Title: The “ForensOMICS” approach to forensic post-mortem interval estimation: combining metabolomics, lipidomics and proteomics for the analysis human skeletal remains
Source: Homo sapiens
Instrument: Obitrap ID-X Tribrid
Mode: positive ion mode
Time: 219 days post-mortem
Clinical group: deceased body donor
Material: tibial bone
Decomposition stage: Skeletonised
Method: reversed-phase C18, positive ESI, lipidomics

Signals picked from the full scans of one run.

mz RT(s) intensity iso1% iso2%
539.7180 446 2.4e5 - -
774.2512 446 2.3e5 - -
459.3468 446 1.8e5 - -
739.5357 446 1.6e5 - -
526.5188 446 2.7e5 - -
570.5448 447 7.2e5 - -
730.5357 447 7.1e5 42 -
607.0943 447 6.6e5 - -
477.4777 447 6.0e5 40 -
880.6136 447 4.6e5 - -
888.1096 447 4.1e5 - -
945.6497 447 3.8e5 - -
582.5604 447 3.0e5 - -
701.5588 447 3.0e5 - -
803.6606 447 2.9e5 - -
1092.8467 447 2.4e5 - -
642.1109 447 2.4e5 - -
752.5159 447 2.1e5 - -
810.5958 447 1.9e5 - -
751.6264 447 1.8e5 - -
613.0944 447 1.7e5 - -
693.5246 447 1.7e5 - -
795.5591 447 1.6e5 - -
848.7178 448 6.7e5 73 -
423.4673 448 5.0e5 30 -
680.8055 448 2.1e5 - -
607.4287 450 6.2e5 - -
534.3866 450 5.4e5 - -
820.6873 450 4.8e5 44 -
466.3738 450 4.2e5 - -
735.0220 450 3.7e5 - -
597.7504 450 3.6e5 - -
554.3926 450 3.3e5 - -
637.1133 450 3.3e5 - -
409.3718 450 2.9e5 - -
430.3800 450 2.1e5 - -
508.4565 450 2.0e5 - -
519.0420 451 5.3e5 - -
835.6185 451 3.5e5 - -
1126.8280 451 2.5e5 - -
542.4241 451 2.3e5 - -
695.5095 451 2.0e5 - -
749.5387 451 1.7e5 - -
862.6721 451 1.7e5 - -
822.7022 452 6.3e5 - -
793.0634 452 4.7e5 - -
554.4618 452 4.6e5 - -
922.6653 452 3.9e5 - -
794.6716 452 3.7e5 30 -
902.6270 452 3.6e5 - -
643.5281 452 3.3e5 - -
627.4355 452 2.9e5 - -
1082.8033 452 2.7e5 - -
642.5136 452 2.7e5 - -
717.5544 452 2.5e5 - -
783.6355 452 2.2e5 - -
739.6270 452 2.2e5 - -
673.9985 452 2.0e5 - -
651.7893 452 1.9e5 - -
990.6782 452 1.8e5 - -
772.6794 452 1.8e5 - -
690.6175 452 1.8e5 - -
777.6440 452 1.7e5 - -
727.5252 452 1.7e5 - -
850.7254 452 1.7e5 - -
563.4663 453 4.7e5 32 -
608.5242 454 7.4e5 38 -
461.4831 455 6.4e5 38 -
665.5819 455 2.7e5 43 -
407.3368 455 2.5e5 - -
678.5430 455 2.0e5 - -
608.0980 455 1.8e5 - -
1048.8208 456 2.7e5 - -
526.5189 458 1.9e5 - -
1072.3050 458 8.2e5 - -
692.5215 458 6.9e5 45 -
594.9458 458 3.8e5 - -
1102.3354 458 3.2e5 59 -
1100.3357 458 2.9e5 99 -
812.7326 458 2.5e5 - -
582.5087 458 2.4e5 - -
664.6041 458 1.9e5 - -
758.5677 459 7.2e5 44 -
690.5615 459 4.3e5 - -
641.7763 459 2.0e5 - -
573.4657 459 1.9e5 - -
504.3668 459 1.8e5 - -
378.3210 459 2.1e5 - -
613.0939 459 1.7e5 - -
568.4000 460 4.6e5 29 -
470.3503 460 4.0e5 52 -
578.7462 460 2.7e5 - -
674.5007 460 2.2e5 - -
463.3429 460 2.1e5 - -
695.5095 460 1.8e5 - -
713.5557 460 1.8e5 - -
681.1399 460 1.7e5 - -
661.4868 460 1.6e5 - -
498.3995 460 1.6e5 - -
689.5584 460 7.6e5 - -
608.5242 460 4.1e5 - -
524.4516 460 2.5e5 - -
740.5190 460 1.6e5 - -
766.5349 462 2.1e5 - -
556.5291 462 4.9e5 40 -
720.5440 462 3.6e5 - -
514.3755 462 2.3e5 - -
586.4503 462 1.7e5 - -
630.4751 462 1.7e5 - -
610.6234 463 8.0e5 34 -
672.5250 463 7.2e5 - -
920.6860 463 6.5e5 - -
876.6595 463 5.9e5 - -
1140.8164 463 5.6e5 - -
902.1249 463 5.5e5 - -
950.6746 463 5.3e5 60 36
580.4285 463 5.0e5 - -
638.6074 463 4.8e5 64 -
1008.7385 463 4.7e5 - -
1169.8518 463 4.6e5 - -
1184.8416 463 4.3e5 - -
844.5850 463 3.4e5 - -
887.6084 463 3.3e5 96 -
612.5032 463 3.0e5 - -
848.6300 463 2.8e5 - -
881.1148 463 2.8e5 - -
704.5419 463 2.5e5 - -
866.5969 463 2.4e5 - -
717.5543 463 2.4e5 - -
431.3877 463 2.3e5 - -
574.4974 463 2.2e5 - -
568.4786 463 2.2e5 - -
642.5142 463 1.9e5 - -
585.5633 463 1.9e5 - -
932.1360 463 1.8e5 - -
550.9201 463 1.7e5 - -
1082.8021 463 1.6e5 - -
1096.7901 463 5.1e5 - -
582.5560 463 3.4e5 - -
835.6188 463 2.3e5 - -
441.3293 463 1.9e5 - -
448.8391 463 1.7e5 - -
938.6753 464 7.0e5 46 -
1076.0288 464 5.6e5 57 -
585.4760 464 5.4e5 - -
866.0967 464 4.9e5 - -
528.4059 464 4.7e5 - -
804.6063 464 4.6e5 - -
583.4099 464 4.5e5 - -
876.7410 464 3.9e5 52 -
646.9692 464 3.8e5 - -
968.1638 464 3.3e5 - -
510.0327 464 3.2e5 54 -
946.6526 464 3.1e5 - -
480.4257 464 3.0e5 - -
541.4140 464 3.0e5 - -
779.0471 464 2.8e5 - -
624.9563 464 2.8e5 - -
682.6118 464 2.7e5 - -
576.4745 464 2.6e5 - -
476.3064 464 2.6e5 - -
924.6393 464 2.6e5 - -
543.3974 464 2.3e5 - -
705.5129 464 2.1e5 - -
622.7729 464 2.1e5 - -
950.7249 464 2.0e5 - -
621.4390 464 1.8e5 - -
542.4247 464 1.8e5 - -
450.3789 464 1.7e5 - -
568.7339 464 5.7e5 - -
549.4512 464 5.0e5 - -
584.5599 464 4.2e5 - -
539.3835 464 4.0e5 - -
626.6185 464 3.7e5 52 -
641.7763 464 2.1e5 - -
801.0609 465 2.0e5 - -
465.3938 465 1.7e5 - -
733.6209 465 5.0e5 - -
384.2960 465 1.7e5 - -
668.6177 466 5.6e5 54 -
901.5452 466 1.9e5 - -
590.5131 466 3.7e5 - -
526.5188 467 3.3e5 31 -
562.4823 467 1.8e5 - -
600.5555 468 2.2e5 - -
712.6076 469 8.1e5 57 -
800.6151 469 5.0e5 79 -
504.7016 469 2.3e5 - -
562.5181 469 1.9e5 - -
619.4385 469 1.7e5 - -
829.6777 469 3.9e5 63 -
727.5258 469 1.6e5 - -
586.5161 470 4.3e5 47 -
617.6336 470 2.1e5 - -
514.3913 470 1.6e5 - -
679.5972 470 6.7e5 43 -
546.5239 470 6.1e5 44 -
764.6380 470 4.4e5 67 -
643.5283 470 3.3e5 45 -
946.6520 470 2.3e5 - -
688.5867 470 2.1e5 - -
994.7502 470 2.0e5 - -
504.3670 470 1.9e5 - -
748.5691 470 1.7e5 - -
705.6130 471 6.8e5 52 -
532.3845 471 3.8e5 - -
892.2965 471 2.5e5 81 86
706.5367 471 2.4e5 - -
762.5985 471 2.2e5 - -
762.5527 471 1.9e5 - -
749.5387 471 1.8e5 - -
602.9438 471 1.7e5 - -
656.4535 472 2.0e5 - -
642.1113 472 1.7e5 - -
511.4039 472 1.7e5 - -
745.6211 473 4.0e5 - -
702.4122 473 4.0e5 - -
732.4933 473 6.2e5 - -
443.3351 473 5.9e5 - -
724.5330 473 2.6e5 - -
690.5280 473 2.6e5 - -
807.6807 474 7.4e5 65 -
607.7630 474 3.9e5 - -
688.4453 474 2.6e5 - -
693.4816 474 2.4e5 - -
539.7178 474 1.9e5 - -
677.4990 474 6.0e5 - -
663.5386 474 5.7e5 - -
753.4216 474 4.5e5 61 -
752.5192 474 1.9e5 - -
602.4717 474 1.7e5 - -
750.5205 475 5.8e5 - -
668.2905 475 4.8e5 - -
633.4063 475 3.3e5 - -
492.3633 475 3.2e5 - -
659.6576 475 2.6e5 - -
703.2280 475 2.5e5 - -
694.4933 475 2.4e5 - -
821.4094 475 2.2e5 - -
792.5988 475 1.9e5 - -
648.4286 476 5.5e5 - -
675.5074 476 2.9e5 - -
429.3184 476 2.9e5 - -
634.4094 476 2.5e5 - -
647.4208 476 2.0e5 - -
733.5534 476 7.9e5 37 -
607.3905 476 7.5e5 56 -
738.5485 476 6.8e5 - -
425.3668 476 4.6e5 - -
598.0847 476 4.3e5 - -
747.4054 476 4.1e5 54 -
848.5032 476 4.0e5 51 -
678.5026 476 3.7e5 - -
759.5211 476 3.5e5 - -
575.4124 476 2.7e5 - -
779.5829 476 2.5e5 - -
646.4986 476 1.7e5 - -
1084.8219 477 4.7e5 96 -
777.5738 477 4.4e5 - -
487.3604 477 3.7e5 - -
751.5201 477 3.6e5 - -
720.5891 477 3.0e5 - -
531.3865 477 2.5e5 - -
546.5245 477 2.5e5 - -
708.5842 478 6.1e5 - -
736.5042 478 1.7e5 - -
744.5828 478 3.3e5 - -
724.5328 478 2.2e5 - -
569.0687 478 1.7e5 - -
514.4208 478 1.7e5 - -
701.4089 479 6.9e5 - -
752.5562 479 5.5e5 27 -
746.6025 479 2.5e5 - -
622.7726 479 2.1e5 - -
613.0948 479 1.8e5 - -
801.0612 479 1.8e5 - -
539.7178 479 2.2e5 - -
444.3334 479 1.7e5 - -
727.6236 480 5.0e5 40 -
612.4260 481 3.7e5 - -
598.4178 481 3.4e5 - -
746.5250 481 3.4e5 - -
583.7439 481 3.0e5 - -
848.5901 481 1.9e5 - -
849.5956 481 1.9e5 - -
665.4221 481 1.6e5 - -
932.1352 481 1.7e5 - -
534.0519 482 6.7e5 56 -
491.3739 482 6.4e5 - -
617.5969 482 4.9e5 52 -
536.4034 482 2.4e5 - -
658.5976 482 2.3e5 - -
552.4829 482 1.8e5 - -
562.5164 482 6.2e5 39 -
621.7696 482 5.0e5 - -
663.5531 482 4.9e5 - -
670.6274 482 3.4e5 40 -
821.6041 482 1.8e5 - -
461.3641 482 1.8e5 - -
758.5680 482 1.8e5 - -
712.5075 483 8.0e5 - -
582.5923 483 6.7e5 33 -
744.5517 483 5.6e5 30 -
949.7206 483 4.4e5 - -
453.3980 483 3.6e5 - -
690.9959 483 3.3e5 - -
480.3894 483 3.2e5 - -
585.4405 483 3.1e5 - -
866.5986 483 2.8e5 - -
656.5298 483 2.7e5 - -
627.1010 483 2.4e5 - -
695.5096 483 2.1e5 - -
682.6122 483 1.7e5 - -
470.8519 483 1.7e5 - -
453.3616 483 1.6e5 - -
624.4551 483 7.6e5 - -
537.5349 483 6.8e5 40 -
726.6231 483 4.6e5 - -
597.7504 483 3.5e5 - -
554.4619 483 3.0e5 - -
805.5732 483 2.7e5 - -
423.3868 483 2.3e5 - -
642.1112 483 2.2e5 - -
568.4777 483 2.2e5 - -
788.6743 483 2.0e5 - -
431.3872 483 1.9e5 - -
508.4567 483 1.9e5 - -
448.8390 483 1.9e5 - -
618.5805 483 1.8e5 - -
463.3430 483 1.8e5 - -
752.5156 483 1.7e5 - -
656.4539 483 1.6e5 - -
752.6383 484 5.1e5 - -
504.7020 484 2.1e5 - -
738.5897 485 2.3e5 96 -
576.5136 485 3.7e5 53 -
619.4385 486 2.2e5 - -
642.5137 486 2.0e5 - -
989.6769 486 1.8e5 86 -
753.6422 486 2.5e5 - -
768.1128 486 2.1e5 - -
556.5291 487 1.8e5 - -
674.5003 487 1.7e5 - -
720.5528 487 2.7e5 51 -
537.4872 487 1.9e5 - -
580.9305 487 1.7e5 - -
749.0371 488 5.8e5 - -
715.5742 488 4.3e5 25 -
573.4656 488 3.3e5 - -
627.4349 488 3.2e5 - -
796.6305 488 2.5e5 86 -
584.5601 488 2.4e5 - -
514.3755 488 2.1e5 - -
767.6111 488 2.1e5 - -
843.6735 488 1.9e5 - -
647.4808 489 4.5e5 47 -
519.7112 490 2.3e5 - -
484.3811 490 1.7e5 - -
1146.3244 490 6.0e5 111 -
700.6077 490 3.8e5 51 -
436.3983 490 3.1e5 - -
873.5511 490 2.9e5 49 -
634.5555 490 2.9e5 50 -
735.6602 490 1.8e5 - -
574.5161 491 6.8e5 50 -
842.6695 491 3.6e5 - -
380.2564 491 3.1e5 - -
1174.3547 491 2.7e5 111 -
786.5992 491 2.4e5 45 -
678.5823 491 2.1e5 - -
762.5994 492 5.1e5 40 -
757.0348 492 3.3e5 - -
926.6672 492 2.4e5 - -
656.4533 492 2.1e5 - -
657.1211 492 1.7e5 - -
514.3920 492 1.7e5 - -
562.5162 494 6.6e5 32 -
658.4741 494 4.3e5 - -
641.7771 494 2.4e5 - -
492.4540 494 1.9e5 - -
1168.8478 494 7.7e5 - -
902.1254 494 6.6e5 62 -
876.6600 494 6.6e5 - -
843.5819 494 6.4e5 43 -
760.5790 494 6.3e5 32 -
858.6008 494 6.0e5 - -
1140.8169 494 5.1e5 - -
406.2718 494 4.7e5 - -
665.4613 494 4.4e5 - -
1184.8425 494 4.4e5 57 -
837.0884 494 4.2e5 - -
582.5449 494 4.0e5 35 -
835.6190 494 3.9e5 - -
522.5605 494 3.9e5 48 -
673.4933 494 3.8e5 - -
422.3480 494 3.2e5 - -
804.5659 494 3.1e5 - -
817.6787 494 3.0e5 - -
487.3603 494 3.0e5 - -
968.1647 494 2.8e5 - -
